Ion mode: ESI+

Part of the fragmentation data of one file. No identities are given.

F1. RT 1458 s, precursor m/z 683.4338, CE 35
419.2065	100.0

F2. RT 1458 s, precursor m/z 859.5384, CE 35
859.5018	100.0

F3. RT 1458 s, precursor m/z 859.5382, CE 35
859.4817	100.0

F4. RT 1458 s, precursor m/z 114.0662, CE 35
85.9625	100.0

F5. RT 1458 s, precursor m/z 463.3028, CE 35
171.0658	2.2
199.0865	5.6
199.0983	14.0
215.0806	3.8
215.0939	9.1
243.1104	3.4
243.1263	7.3
337.1467	56.3
337.1726	100.0
337.1936	5.3
338.1501	2.2
338.1764	4.2
377.1753	6.3
377.2065	4.5
391.2230	2.1

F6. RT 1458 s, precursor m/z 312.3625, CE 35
312.2891	100.0

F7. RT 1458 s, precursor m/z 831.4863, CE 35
831.4280	100.0

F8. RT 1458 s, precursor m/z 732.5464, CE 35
257.2538	4.3
265.1708	2.2
301.2823	5.4
309.1995	3.9
353.2278	4.1
547.3013	24.1
547.3558	37.2
548.3583	2.1
671.4525	3.3
671.5259	3.9
715.4217	3.7
715.4755	70.7
715.5553	100.0
715.6172	3.7
716.4784	9.2
716.5598	13.2

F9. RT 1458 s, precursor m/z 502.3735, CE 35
359.1105	3.5
359.1803	3.4
485.2633	100.0
486.2289	31.1

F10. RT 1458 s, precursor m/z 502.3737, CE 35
359.1375	8.4
485.2757	100.0
486.2427	18.1

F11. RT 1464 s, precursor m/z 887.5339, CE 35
283.0190	0.7
623.3245	0.7
626.5204	0.6
627.5329	1.3
801.4241	3.4
841.5277	1.8
887.5333	100.0

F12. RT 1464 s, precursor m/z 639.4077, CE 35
553.2230	100.0
553.2317	27.2
554.3095	22.8

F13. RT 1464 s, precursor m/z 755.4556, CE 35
271.1516	0.8
315.1414	0.6
403.1937	1.0
463.2150	0.6
491.2462	2.3
507.2413	1.0
535.2724	0.8
629.3141	2.2
667.4044	1.2
669.3455	11.8
683.3612	1.1
709.4493	7.0
737.4940	0.5
755.4548	100.0

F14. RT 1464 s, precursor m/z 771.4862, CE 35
685.3057	100.0

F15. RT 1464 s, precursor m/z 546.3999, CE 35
403.1876	8.4
529.3017	100.0
530.2480	19.4

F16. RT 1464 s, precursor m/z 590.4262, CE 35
235.1383	8.0
255.1486	4.0
255.1655	6.8
265.1712	4.0
279.1664	4.8
291.2192	27.9
291.2400	52.8
292.2224	4.0
292.2438	5.6
309.1997	3.7
317.2572	6.7
323.1951	4.7
335.2428	13.4
335.2683	23.9
359.2182	6.2
379.2971	3.8
403.2463	4.0
447.2362	50.2
447.2759	79.8
448.2399	9.0
448.2792	15.2
467.3549	4.7
485.3212	9.2
485.3671	14.3
529.3446	10.2
529.3966	15.1
555.4127	3.7
574.3705	100.0

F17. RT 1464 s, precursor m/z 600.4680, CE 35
177.1155	6.8
221.1296	5.6
221.1433	12.3
257.2368	16.5
257.2541	34.5
265.1534	7.4
265.1716	13.8
301.2605	18.9
301.2825	35.6
309.1770	7.8
309.2000	13.8
327.2113	8.0
353.2001	5.1
353.2283	8.8
371.2100	5.3
371.2404	8.3
397.2575	6.3
415.2099	5.3
415.2331	15.9
415.2689	100.0
416.2365	7.4
416.2723	12.0
451.3800	6.8
495.3629	15.0
495.4088	22.9
539.3854	18.1
539.4387	26.6
540.4420	4.9

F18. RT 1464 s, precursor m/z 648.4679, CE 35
305.2340	3.9
305.2564	7.2
349.2574	3.0
349.2850	5.3
491.2588	7.1
491.3047	9.7
543.4123	2.5
587.3821	2.0
587.4414	3.0
631.4043	67.8
631.4706	100.0
631.5218	5.9
632.4075	2.1
632.4747	10.0

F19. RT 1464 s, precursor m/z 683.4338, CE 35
597.2697	100.0

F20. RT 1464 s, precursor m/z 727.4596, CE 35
641.2339	100.0
641.2872	64.6

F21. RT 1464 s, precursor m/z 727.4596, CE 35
641.2949	100.0

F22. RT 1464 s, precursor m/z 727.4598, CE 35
641.2793	100.0
641.2927	88.9

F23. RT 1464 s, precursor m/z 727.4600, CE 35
601.2279	0.8
641.2894	0.9
641.2988	1.0
727.4516	100.0

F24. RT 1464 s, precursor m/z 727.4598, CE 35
641.2981	100.0
641.3221	84.1

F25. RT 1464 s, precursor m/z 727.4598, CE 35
641.2786	65.0
641.3544	100.0

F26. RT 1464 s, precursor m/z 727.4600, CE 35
375.1455	14.6
641.2924	100.0

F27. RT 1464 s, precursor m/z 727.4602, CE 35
463.2797	48.3
601.2786	54.9
641.2727	78.6
641.3133	100.0

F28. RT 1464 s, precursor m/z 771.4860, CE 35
685.3087	98.4
685.3388	100.0

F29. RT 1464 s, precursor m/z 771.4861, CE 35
685.3629	100.0

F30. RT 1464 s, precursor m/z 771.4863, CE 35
685.2844	100.0
685.3285	81.7

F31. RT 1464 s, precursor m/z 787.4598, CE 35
701.3055	100.0
701.4165	60.6

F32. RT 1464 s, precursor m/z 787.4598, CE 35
701.3068	91.5
701.3246	100.0

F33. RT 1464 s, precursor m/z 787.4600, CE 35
701.3074	96.5
701.3138	100.0

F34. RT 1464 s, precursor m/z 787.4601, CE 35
661.4829	20.3
701.3070	63.0
701.3851	100.0

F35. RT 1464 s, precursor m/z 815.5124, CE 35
814.7372	0.7
815.4930	100.0

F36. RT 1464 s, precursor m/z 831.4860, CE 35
745.2780	100.0

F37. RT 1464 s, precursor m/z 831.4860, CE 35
830.4996	1.3
831.4418	100.0

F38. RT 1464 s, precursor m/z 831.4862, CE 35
813.5646	100.0

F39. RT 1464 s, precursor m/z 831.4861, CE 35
745.3861	100.0

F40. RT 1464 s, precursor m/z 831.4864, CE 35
745.3286	100.0

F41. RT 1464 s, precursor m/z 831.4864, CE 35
830.5476	1.4
831.4365	100.0

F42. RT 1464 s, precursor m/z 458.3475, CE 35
441.2199	100.0
442.1896	16.8

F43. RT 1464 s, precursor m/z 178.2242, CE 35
88.0407	2.2
89.0614	3.1
109.9716	7.2
119.0877	2.7
121.1035	2.4
135.0834	3.9
136.0730	2.1
136.9221	4.6
137.9262	52.8
137.9606	100.0
150.0582	2.3
150.0952	3.6
155.0041	7.8
155.9374	7.0
155.9787	72.8
160.0796	3.0
161.1003	3.3

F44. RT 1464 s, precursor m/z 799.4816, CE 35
447.2200	0.8
535.2723	1.6
551.2677	0.7
579.2981	0.6
673.3402	1.3
711.4322	0.8
713.3715	8.5
727.3869	0.7
753.4755	4.8
799.4808	100.0

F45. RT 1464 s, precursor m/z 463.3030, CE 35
171.0660	2.0
199.0866	6.1
199.0984	15.5
215.0807	4.4
215.0940	10.7
243.1106	2.9
243.1265	6.4
337.1727	100.0
337.1936	5.2
338.1766	3.4
378.2133	2.6
391.2232	2.9

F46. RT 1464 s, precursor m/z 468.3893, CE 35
257.2541	4.7
283.1629	25.4
283.1830	50.2
284.1861	3.9
287.1824	3.3
329.1823	5.3
397.2159	3.4
452.3170	5.4
452.3836	100.0
452.4155	6.5

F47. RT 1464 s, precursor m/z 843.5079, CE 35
491.2464	0.5
579.2981	1.1
717.3656	0.6
757.3976	5.9
797.5015	3.0
843.5069	100.0

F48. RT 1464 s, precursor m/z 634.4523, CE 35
291.2194	3.4
291.2401	5.3
335.2428	2.6
335.2686	5.3
491.2588	4.9
491.3047	5.2
529.3957	2.5
573.3674	2.0
573.4248	3.1
617.4541	100.0
617.5038	5.8

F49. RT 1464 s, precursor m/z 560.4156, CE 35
305.2565	2.0
349.2850	3.0
403.2471	8.8
543.3593	64.7
543.4123	100.0
543.4535	5.7
544.3622	8.6
544.4156	3.4

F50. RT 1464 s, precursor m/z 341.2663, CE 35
109.1010	4.2
123.1167	3.1
133.0858	3.4
163.1116	2.2
173.0784	7.7
193.1223	2.8
235.1328	5.7
247.2420	2.9
249.2577	3.9
253.0377	2.6
255.1590	7.2
258.1036	3.7
261.0500	2.1
262.1439	2.8
285.2788	3.3
299.2400	3.1
300.8775	4.0
317.8521	3.5
318.1375	2.3
318.1743	3.8
322.2630	11.7
323.1689	3.9
323.2766	100.0
324.1735	5.2
324.2793	18.1
324.9865	28.7
325.9866	7.2
341.2662	15.4

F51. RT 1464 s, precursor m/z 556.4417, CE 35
257.2368	2.2
257.2542	4.5
301.2605	2.1
301.2825	4.1
371.2099	2.7
451.3801	2.5
495.4091	2.7
539.3852	100.0
540.3885	2.2
